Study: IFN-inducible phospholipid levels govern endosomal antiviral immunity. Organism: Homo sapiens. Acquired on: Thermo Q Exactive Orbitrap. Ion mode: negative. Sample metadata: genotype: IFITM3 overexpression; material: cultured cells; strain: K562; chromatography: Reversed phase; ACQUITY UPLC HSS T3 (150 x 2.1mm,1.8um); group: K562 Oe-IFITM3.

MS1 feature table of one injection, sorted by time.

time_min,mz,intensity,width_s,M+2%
2.16,380.853,3.8e3,8,-
2.17,224.105,4.3e3,33,-
2.18,1180.007,7.7e3,23,-
2.19,255.248,5.4e3,2,-
2.19,384.968,4.0e3,7,-
2.20,343.214,2.1e4,4,-
2.20,238.970,1.8e4,160,-
2.20,161.083,4.7e3,26,-
2.20,277.168,3.9e3,16,-
2.20,311.137,3.9e3,3,-
2.20,205.098,3.7e3,11,-
2.20,244.121,5.1e3,59,-
2.20,213.125,4.9e3,60,-
2.20,458.922,4.6e3,8,-
2.20,175.088,4.5e3,3,-
2.20,177.067,4.5e3,19,-
2.20,155.046,4.0e3,19,-
2.20,350.947,3.8e3,3,-
2.21,347.041,4.3e3,32,-
2.21,228.161,4.2e3,15,-
2.22,358.945,8.9e3,43,-
2.22,199.098,7.1e3,58,-
2.22,325.313,4.2e3,16,-
2.22,272.849,7.5e3,59,-
2.23,593.132,6.1e3,4,-
2.23,214.153,5.0e3,94,-
2.23,222.089,4.1e3,5,-
2.23,250.146,4.0e3,29,-
2.23,379.949,3.7e3,6,-
2.24,215.166,1.7e4,5,-
2.24,257.152,7.3e3,100,-
2.24,182.082,6.5e3,56,-
2.25,225.063,2.3e4,5,-
2.25,166.040,2.2e4,4,-
2.25,150.009,1.4e4,4,-
2.25,151.006,8.8e3,4,-
2.25,426.024,3.7e3,10,-
2.26,150.012,6.2e3,4,-
2.26,256.201,3.9e3,6,-
2.28,241.040,1.0e4,3,-
2.28,225.026,7.0e3,3,-
2.28,242.185,4.6e3,36,-
2.28,293.250,4.0e3,37,-
2.28,151.040,1.9e4,4,-
2.28,224.028,6.3e3,4,-
2.28,289.947,4.8e3,7,-
2.28,1281.002,4.6e3,10,-
2.29,197.130,7.5e3,103,-
2.29,180.114,6.4e3,25,-
2.29,387.028,5.7e3,62,-
2.29,230.105,4.0e3,24,-
2.29,260.964,3.8e3,13,-
2.31,246.982,1.1e4,4,-
2.31,174.934,5.2e3,86,-
2.31,188.010,5.0e3,30,-
2.31,183.067,4.9e3,22,-
2.31,152.035,4.2e3,13,-
2.31,316.855,4.0e3,6,-
2.31,384.968,3.8e3,4,-
2.31,281.897,3.7e3,39,-
2.32,362.902,4.7e3,28,-
2.32,264.136,4.1e3,26,-
2.32,287.152,3.9e3,33,-
2.32,168.066,5.6e3,85,-
2.32,1265.983,4.2e3,9,-
2.35,202.903,5.0e3,34,-
2.36,347.041,5.8e3,28,-
2.36,255.248,5.7e3,11,-
2.37,248.582,5.0e3,9,-
2.37,278.860,3.7e3,8,-
2.39,459.920,5.3e3,30,-
2.39,202.109,4.2e3,11,-
2.39,170.093,4.0e3,4,-
2.39,154.106,3.8e3,12,-
2.39,355.851,5.5e3,70,-
2.39,384.968,3.9e3,5,-
2.40,160.976,6.4e3,3,-
2.41,183.114,1.9e4,109,-
2.41,193.110,7.8e3,63,-
2.41,214.906,6.2e3,36,-
2.41,239.141,5.4e3,81,-
2.42,236.141,1.3e4,53,-
2.42,220.110,1.0e4,110,-
2.42,154.098,8.7e3,114,-
2.42,296.163,6.1e3,16,-
2.42,231.136,5.7e3,97,-
2.42,269.177,4.9e3,16,-
2.42,270.976,4.4e3,22,-
2.42,204.078,4.3e3,12,-
2.43,194.938,6.6e3,38,-
2.43,209.093,5.9e3,57,-
2.43,222.089,5.1e3,27,-
2.43,344.930,4.0e3,7,-
2.44,283.168,5.6e3,31,-
2.44,264.136,4.1e3,19,-
2.44,294.147,3.9e3,5,-
2.45,270.147,5.7e3,27,-
2.45,165.086,4.8e3,22,-
2.45,188.093,3.9e3,8,-
2.45,233.142,3.8e3,5,-
